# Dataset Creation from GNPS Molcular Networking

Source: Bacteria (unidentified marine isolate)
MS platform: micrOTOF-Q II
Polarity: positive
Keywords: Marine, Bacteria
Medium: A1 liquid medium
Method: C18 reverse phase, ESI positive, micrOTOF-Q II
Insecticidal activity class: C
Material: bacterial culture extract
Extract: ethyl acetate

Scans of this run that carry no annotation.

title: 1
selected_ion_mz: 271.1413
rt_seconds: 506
mz: [271.142, 269.150, 253.134, 136.074, 135.065, 133.082, 122.001, 121.065, 120.039, 118.063, 115.053, 108.085, 107.064, 105.054, 104.049, 103.057, 95.030, 93.064]
intensity: [999, 65, 40, 24, 50, 63, 22, 63, 30, 25, 39, 25, 44, 22, 22, 71, 25, 26]

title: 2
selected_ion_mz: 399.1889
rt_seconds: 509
mz: [397.152, 383.056, 381.190, 380.182, 368.111, 362.131, 345.113, 340.131, 335.207, 323.125, 290.944, 287.094, 280.138, 279.129, 269.144, 147.092, 121.062, 103.051]
intensity: [277, 156, 186, 190, 143, 151, 177, 199, 173, 255, 143, 156, 151, 999, 221, 796, 653, 164]

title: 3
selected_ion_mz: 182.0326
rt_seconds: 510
mz: [164.010, 140.095, 124.936, 122.993, 122.049, 120.041, 119.019, 116.907, 116.055, 112.021, 110.022, 109.010, 105.065, 95.061, 94.990]
intensity: [836, 299, 102, 347, 313, 999, 224, 88, 170, 245, 217, 775, 340, 279, 299]

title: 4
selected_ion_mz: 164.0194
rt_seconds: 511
mz: [137.083, 118.044, 106.994, 106.069, 105.073, 104.144, 104.041, 103.883, 94.073]
intensity: [345, 999, 187, 308, 719, 112, 486, 196, 355]

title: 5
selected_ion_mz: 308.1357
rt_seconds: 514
mz: [308.138, 295.136, 291.127, 279.093, 276.117, 260.132, 159.093, 157.112, 148.086, 147.093, 132.091, 131.065, 116.048, 108.084, 107.056, 106.059, 105.029, 104.054]
intensity: [999, 41, 48, 36, 38, 36, 64, 46, 64, 86, 56, 117, 41, 50, 46, 75, 43, 46]

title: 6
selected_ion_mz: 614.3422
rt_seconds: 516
mz: [614.348, 612.263, 485.151, 481.425, 378.139, 355.219, 322.158, 319.196, 316.137, 314.141, 300.144, 271.146, 266.099, 265.097, 148.118, 134.060, 130.036, 105.046]
intensity: [999, 104, 104, 120, 130, 107, 114, 156, 120, 104, 101, 117, 166, 107, 114, 120, 114, 156]

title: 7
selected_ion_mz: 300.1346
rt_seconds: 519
mz: [300.137, 283.120, 282.119, 281.102, 275.096, 267.107, 257.102, 256.107, 217.820, 169.000, 154.082, 145.034, 140.050, 130.063, 123.074, 113.068, 103.061, 100.113]
intensity: [999, 194, 545, 164, 112, 860, 106, 148, 112, 127, 109, 130, 166, 170, 118, 124, 133, 103]

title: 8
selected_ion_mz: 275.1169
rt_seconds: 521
mz: [273.167, 272.142, 262.133, 258.045, 257.117, 247.134, 169.092, 161.085, 147.091, 146.082, 132.068, 130.060, 115.054, 110.060, 109.037, 108.050, 107.895, 107.051]
intensity: [82, 55, 62, 50, 116, 27, 36, 74, 130, 51, 53, 63, 108, 41, 49, 90, 23, 999]

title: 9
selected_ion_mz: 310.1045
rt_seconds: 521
mz: [308.123, 294.142, 293.120, 291.326, 281.155, 279.145, 277.108, 265.146, 262.063, 227.160, 147.090, 132.092, 120.074, 119.073, 118.037, 107.040, 105.048, 93.075]
intensity: [470, 378, 403, 159, 412, 420, 327, 285, 319, 479, 999, 470, 403, 386, 949, 134, 361, 412]

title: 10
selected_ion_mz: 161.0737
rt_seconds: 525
mz: [159.053, 133.080, 119.074, 118.041, 116.946, 106.058, 105.054, 104.046, 103.058, 91.047]
intensity: [128, 187, 27, 278, 43, 240, 454, 999, 256, 272]

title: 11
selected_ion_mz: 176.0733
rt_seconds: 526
mz: [133.069, 131.065, 130.061, 129.035, 128.041, 118.995, 118.064, 117.054, 104.047, 103.969, 103.052, 102.038, 101.986, 91.046, 81.913]
intensity: [94, 80, 999, 99, 77, 47, 420, 162, 323, 30, 679, 134, 32, 82, 70]

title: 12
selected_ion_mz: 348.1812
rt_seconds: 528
mz: [348.183, 332.101, 331.173, 330.163, 329.183, 321.184, 317.158, 299.069, 286.099, 269.701, 182.124, 147.099, 136.076, 130.058, 128.052, 122.074, 115.049, 106.057]
intensity: [999, 100, 183, 507, 106, 177, 104, 80, 80, 116, 92, 102, 82, 86, 165, 393, 114, 82]

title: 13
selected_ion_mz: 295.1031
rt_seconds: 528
mz: [293.147, 282.106, 281.990, 279.988, 278.123, 262.860, 262.109, 211.832, 136.070, 123.074, 120.041, 103.046, 95.049]
intensity: [237, 219, 342, 210, 307, 70, 377, 140, 245, 999, 368, 604, 333]

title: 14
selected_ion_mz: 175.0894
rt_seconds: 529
mz: [134.836, 131.059, 130.067, 129.976, 118.073, 113.964, 106.106, 105.921, 104.099, 103.047, 91.012]
intensity: [23, 96, 999, 76, 311, 258, 66, 40, 36, 347, 40]

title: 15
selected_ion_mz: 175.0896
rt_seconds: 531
mz: [130.064, 118.079, 117.052, 106.036, 104.068, 103.051, 91.046]
intensity: [999, 363, 343, 767, 333, 585, 414]

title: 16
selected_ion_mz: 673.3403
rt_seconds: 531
mz: [673.341, 670.724, 655.226, 442.676, 439.120, 435.142, 389.094, 387.137, 382.986, 382.284, 376.096, 368.176, 303.110, 284.343, 276.126, 257.077, 123.148, 115.055]
intensity: [999, 25, 26, 29, 32, 34, 25, 30, 31, 32, 26, 29, 23, 29, 25, 23, 31, 31]

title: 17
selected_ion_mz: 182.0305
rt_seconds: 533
mz: [182.032, 167.008, 149.999, 139.013, 134.097, 123.998, 122.991, 122.004, 121.071, 116.083, 115.046, 111.994, 111.006, 110.006, 106.037, 95.974, 94.991, 92.976]
intensity: [211, 128, 213, 358, 46, 43, 110, 274, 86, 42, 43, 563, 366, 999, 51, 82, 222, 63]

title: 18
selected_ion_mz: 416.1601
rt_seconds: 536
mz: [414.180, 399.177, 350.128, 341.181, 333.188, 310.127, 303.103, 302.093, 293.091, 288.077, 279.116, 219.848, 159.070, 158.071, 147.084, 131.067, 123.069, 121.085]
intensity: [297, 460, 297, 289, 336, 258, 351, 999, 289, 507, 250, 203, 429, 648, 375, 265, 445, 242]

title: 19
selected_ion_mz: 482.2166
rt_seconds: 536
mz: [472.725, 464.225, 432.202, 377.713, 377.159, 376.168, 365.055, 349.132, 313.118, 298.186, 272.086, 264.097, 260.086, 174.971, 157.099, 106.065, 104.056, 97.047]
intensity: [142, 223, 106, 78, 124, 142, 220, 117, 149, 188, 142, 248, 999, 142, 184, 159, 145, 209]

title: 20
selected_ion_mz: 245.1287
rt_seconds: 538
mz: [153.068, 141.159, 132.081, 120.999, 120.083, 118.035, 117.059, 115.052, 113.027, 112.028, 108.059, 107.069, 104.066, 103.050, 102.908, 98.056, 97.038, 91.048]
intensity: [348, 73, 31, 110, 999, 89, 110, 101, 46, 61, 113, 116, 79, 690, 27, 208, 208, 131]

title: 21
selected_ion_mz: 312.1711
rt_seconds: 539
mz: [312.171, 285.171, 284.178, 281.085, 267.145, 263.185, 260.192, 167.105, 142.065, 139.088, 137.086, 136.068, 130.067, 125.069, 124.064, 109.076, 97.093, 96.079]
intensity: [999, 66, 156, 100, 53, 41, 47, 40, 58, 75, 110, 53, 79, 124, 52, 40, 55, 91]

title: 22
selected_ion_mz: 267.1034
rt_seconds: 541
mz: [265.149, 253.034, 147.093, 130.827, 114.838, 109.073, 107.982, 107.089, 105.065, 91.066]
intensity: [638, 595, 340, 117, 223, 414, 53, 999, 393, 542]

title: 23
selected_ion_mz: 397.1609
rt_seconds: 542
mz: [397.158, 382.126, 380.146, 364.104, 339.133, 280.103, 268.102, 266.121, 253.158, 148.078, 147.089, 136.059, 130.062, 119.046, 106.076, 103.052, 99.023, 95.052]
intensity: [414, 52, 63, 59, 56, 98, 999, 92, 55, 57, 157, 543, 98, 52, 74, 115, 69, 59]

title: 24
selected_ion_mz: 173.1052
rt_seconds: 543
mz: [173.102, 157.076, 155.110, 133.068, 132.057, 131.066, 130.059, 128.052, 120.081, 118.061, 117.060, 106.070, 105.057, 104.051, 103.051, 101.035, 94.062, 91.048]
intensity: [635, 166, 212, 198, 184, 999, 709, 244, 470, 309, 203, 253, 226, 999, 925, 175, 138, 285]

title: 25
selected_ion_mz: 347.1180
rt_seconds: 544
mz: [345.175, 331.122, 330.057, 329.202, 328.138, 318.147, 317.184, 316.189, 313.149, 287.198, 269.157, 193.891, 122.086, 114.031, 113.051, 103.050, 101.025, 91.048]
intensity: [999, 301, 308, 615, 636, 397, 308, 363, 267, 287, 274, 383, 281, 363, 281, 253, 260, 500]

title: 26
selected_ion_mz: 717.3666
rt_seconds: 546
mz: [717.364, 474.367, 471.209, 466.653, 458.316, 430.201, 389.204, 388.183, 368.160, 353.151, 348.121, 344.193, 315.131, 306.180, 288.083, 259.097, 119.086, 105.051]
intensity: [999, 37, 35, 39, 38, 30, 34, 36, 32, 35, 29, 35, 30, 37, 31, 35, 37, 44]

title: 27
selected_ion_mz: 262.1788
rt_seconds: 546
mz: [262.183, 260.146, 257.848, 245.042, 219.176, 149.094, 143.070, 133.093, 132.077, 131.062, 130.065, 127.043, 118.083, 117.050, 111.987, 103.046, 102.954]
intensity: [999, 98, 39, 83, 29, 83, 60, 52, 318, 71, 123, 25, 108, 87, 83, 81, 13]

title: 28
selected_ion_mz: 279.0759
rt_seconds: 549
mz: [279.076, 277.147, 264.118, 263.193, 263.080, 262.097, 260.210, 185.222, 158.059, 155.130, 146.091, 122.060, 120.078, 119.056, 117.063, 108.049, 106.062, 104.048]
intensity: [999, 67, 13, 13, 22, 44, 16, 14, 21, 10, 24, 19, 32, 18, 33, 21, 19, 29]

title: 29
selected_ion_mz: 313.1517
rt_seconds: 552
mz: [311.139, 300.083, 297.067, 286.134, 284.151, 281.142, 268.123, 167.068, 147.090, 134.029, 124.051, 123.043, 122.041, 113.041, 106.040, 105.022, 96.070, 93.051]
intensity: [357, 165, 217, 399, 165, 165, 191, 344, 999, 178, 240, 308, 227, 175, 324, 204, 321, 159]

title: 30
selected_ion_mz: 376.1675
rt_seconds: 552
mz: [376.164, 374.203, 360.119, 358.172, 348.185, 331.119, 274.108, 262.131, 259.119, 192.010, 147.091, 137.073, 130.059, 125.073, 123.090, 119.109, 109.079, 107.051]
intensity: [999, 167, 137, 109, 67, 87, 50, 55, 53, 49, 89, 255, 69, 61, 50, 72, 64, 152]
